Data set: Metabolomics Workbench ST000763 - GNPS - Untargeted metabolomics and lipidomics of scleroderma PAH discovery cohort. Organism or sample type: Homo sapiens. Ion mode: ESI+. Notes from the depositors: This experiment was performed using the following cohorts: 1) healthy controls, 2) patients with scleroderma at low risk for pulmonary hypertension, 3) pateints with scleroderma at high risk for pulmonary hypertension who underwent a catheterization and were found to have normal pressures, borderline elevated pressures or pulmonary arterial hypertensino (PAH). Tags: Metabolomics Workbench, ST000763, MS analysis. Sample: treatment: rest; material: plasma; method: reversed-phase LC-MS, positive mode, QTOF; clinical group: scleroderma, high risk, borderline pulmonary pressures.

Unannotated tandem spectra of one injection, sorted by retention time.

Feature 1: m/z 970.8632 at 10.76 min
953.814 (100), 603.535 (65), 671.561 (62), 575.502 (25), 333.277 (23), 673.586 (18), 361.313 (14), 697.579 (13), 935.793 (13), 910.779 (9)

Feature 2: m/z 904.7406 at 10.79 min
605.549 (100), 603.534 (84), 607.565 (20), 631.566 (7), 577.519 (4), 887.805 (4), 265.253 (2)

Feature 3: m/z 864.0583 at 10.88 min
564.543 (100), 590.558 (76), 563.540 (53), 589.555 (32), 846.796 (25), 578.522 (17), 577.519 (9), 604.536 (5), 603.532 (3)

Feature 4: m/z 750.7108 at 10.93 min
750.706 (100), 100.113 (54), 88.114 (27), 370.354 (6), 369.351 (4), 663.456 (3), 382.235 (3), 83.086 (2), 321.215 (2), 381.216 (2)

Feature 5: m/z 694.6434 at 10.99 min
579.533 (100), 369.353 (19), 694.644 (8), 407.257 (2)

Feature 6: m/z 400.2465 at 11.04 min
88.112 (100), 400.250 (47), 88.074 (8), 279.929 (7), 74.101 (7), 383.226 (6), 100.115 (5), 220.920 (4), 102.132 (3)

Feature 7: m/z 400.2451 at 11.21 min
88.113 (100), 400.244 (20), 383.285 (11), 383.269 (7), 88.079 (7), 74.098 (6), 339.987 (5), 88.074 (5), 383.356 (4), 279.940 (4)

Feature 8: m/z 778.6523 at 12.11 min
743.622 (100), 778.655 (83), 473.329 (29), 221.048 (20), 725.605 (12), 116.144 (12), 761.635 (10), 461.297 (6), 713.568 (5), 237.042 (3)

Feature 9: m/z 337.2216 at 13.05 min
337.222 (100), 254.151 (38), 254.982 (18), 279.097 (14), 295.217 (12), 84.082 (10), 104.993 (9), 128.955 (9), 236.139 (9), 232.971 (7)

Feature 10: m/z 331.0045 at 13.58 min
98.985 (100), 331.002 (98), 176.990 (45), 252.999 (31), 262.979 (23), 248.965 (16), 174.993 (15), 104.991 (14), 149.024 (10), 314.152 (10)

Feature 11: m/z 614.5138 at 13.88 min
614.515 (100), 100.113 (24), 563.342 (10), 579.373 (10), 281.015 (8), 597.389 (4), 295.032 (3), 267.002 (3), 549.332 (3), 252.981 (2)

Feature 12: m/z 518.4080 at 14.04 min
518.412 (100), 100.114 (50), 435.253 (39), 345.055 (9), 88.110 (4)

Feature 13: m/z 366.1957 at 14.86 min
279.094 (100), 88.113 (32), 366.199 (31), 201.047 (18), 263.015 (6), 331.949 (6), 296.914 (5), 223.112 (2)

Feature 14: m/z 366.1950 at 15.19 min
279.095 (100), 88.113 (32), 201.047 (23), 305.926 (7), 279.172 (7), 105.025 (5), 286.898 (5), 331.958 (4), 296.910 (3), 283.179 (3)

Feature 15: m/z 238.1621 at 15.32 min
196.143 (100), 88.111 (75), 154.096 (66), 84.082 (65), 196.107 (59), 221.158 (50), 112.051 (44), 154.064 (38), 155.084 (28), 155.116 (23)

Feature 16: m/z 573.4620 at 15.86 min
573.465 (100), 59.063 (20), 513.171 (4)

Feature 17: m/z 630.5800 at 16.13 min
630.578 (100), 100.113 (25), 570.306 (20), 552.312 (7), 570.328 (4)

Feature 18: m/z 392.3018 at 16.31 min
149.023 (100), 150.027 (44), 167.034 (11), 280.162 (6), 168.037 (6), 271.940 (5), 331.950 (3), 296.916 (3), 314.927 (3), 71.087 (3)

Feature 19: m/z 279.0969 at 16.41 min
279.094 (100), 98.977 (87), 158.997 (51), 159.033 (49), 201.047 (42), 149.024 (39), 219.055 (21), 219.091 (11), 158.013 (5), 205.086 (5)

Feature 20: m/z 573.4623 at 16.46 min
573.465 (100), 59.063 (25), 513.197 (4), 455.231 (2), 513.169 (1), 453.187 (1)

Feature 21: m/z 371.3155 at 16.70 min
59.064 (100), 129.056 (69), 311.112 (61), 88.114 (49), 284.200 (28), 267.058 (27), 329.128 (23), 266.992 (21), 326.986 (20), 102.125 (19)

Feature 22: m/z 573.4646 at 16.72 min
573.466 (100), 59.063 (26), 513.190 (12), 513.241 (9), 490.280 (8), 435.210 (7), 513.006 (5), 513.132 (4), 513.286 (4), 88.117 (3)

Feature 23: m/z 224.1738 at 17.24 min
224.175 (100), 163.968 (53), 182.127 (23), 122.943 (19), 150.024 (17), 164.992 (15), 123.963 (12), 123.055 (10), 149.023 (9), 164.117 (8)

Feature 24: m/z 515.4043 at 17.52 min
455.223 (100), 437.213 (58), 329.213 (33), 143.017 (26), 88.113 (7), 55.018 (5), 427.053 (4), 89.008 (3)

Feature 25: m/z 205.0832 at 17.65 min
169.967 (100), 170.968 (93), 163.967 (78), 187.994 (69), 127.955 (50), 128.958 (41), 186.992 (39), 122.942 (30), 119.979 (15), 86.947 (12)

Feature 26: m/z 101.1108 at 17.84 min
101.111 (100), 84.091 (28), 56.060 (25), 59.063 (23), 55.057 (14), 83.088 (3), 56.085 (1), 54.047 (1), 53.044 (1)

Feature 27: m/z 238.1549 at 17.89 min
136.918 (100), 88.115 (89), 154.056 (81), 196.107 (57), 196.140 (57), 196.150 (57), 84.081 (37), 84.086 (22), 221.149 (20), 137.073 (19)

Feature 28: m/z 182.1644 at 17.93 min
182.163 (100), 154.069 (27), 164.090 (19), 99.089 (18), 122.072 (16), 84.080 (3)

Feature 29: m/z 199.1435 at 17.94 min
199.143 (100), 157.975 (69), 98.969 (46), 158.013 (33), 138.967 (29), 157.095 (22), 57.937 (13), 98.980 (12), 100.116 (10), 115.049 (10)

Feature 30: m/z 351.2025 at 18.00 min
244.929 (100), 351.206 (87), 316.941 (34), 298.903 (27), 127.092 (26), 268.143 (25), 298.920 (22), 333.949 (21), 85.042 (18), 128.959 (15)

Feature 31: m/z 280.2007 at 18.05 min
98.976 (100), 280.202 (48), 202.049 (48), 158.996 (41), 159.033 (38), 160.036 (34), 160.002 (26), 238.155 (22), 99.980 (22), 201.046 (20)

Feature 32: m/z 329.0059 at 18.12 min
98.985 (100), 329.007 (95), 253.000 (68), 174.991 (56), 251.000 (35), 176.992 (34), 162.926 (15), 80.975 (6), 284.909 (2)

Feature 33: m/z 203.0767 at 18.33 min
82.999 (100), 143.055 (96), 101.009 (53), 143.016 (17), 101.951 (8), 101.974 (6), 162.010 (5), 142.042 (5), 128.950 (5), 102.956 (4)

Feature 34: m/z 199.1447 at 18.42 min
157.974 (100), 98.976 (70), 158.013 (60), 199.146 (59), 116.949 (31), 98.961 (28), 138.969 (26), 97.994 (26), 57.935 (22), 157.092 (21)
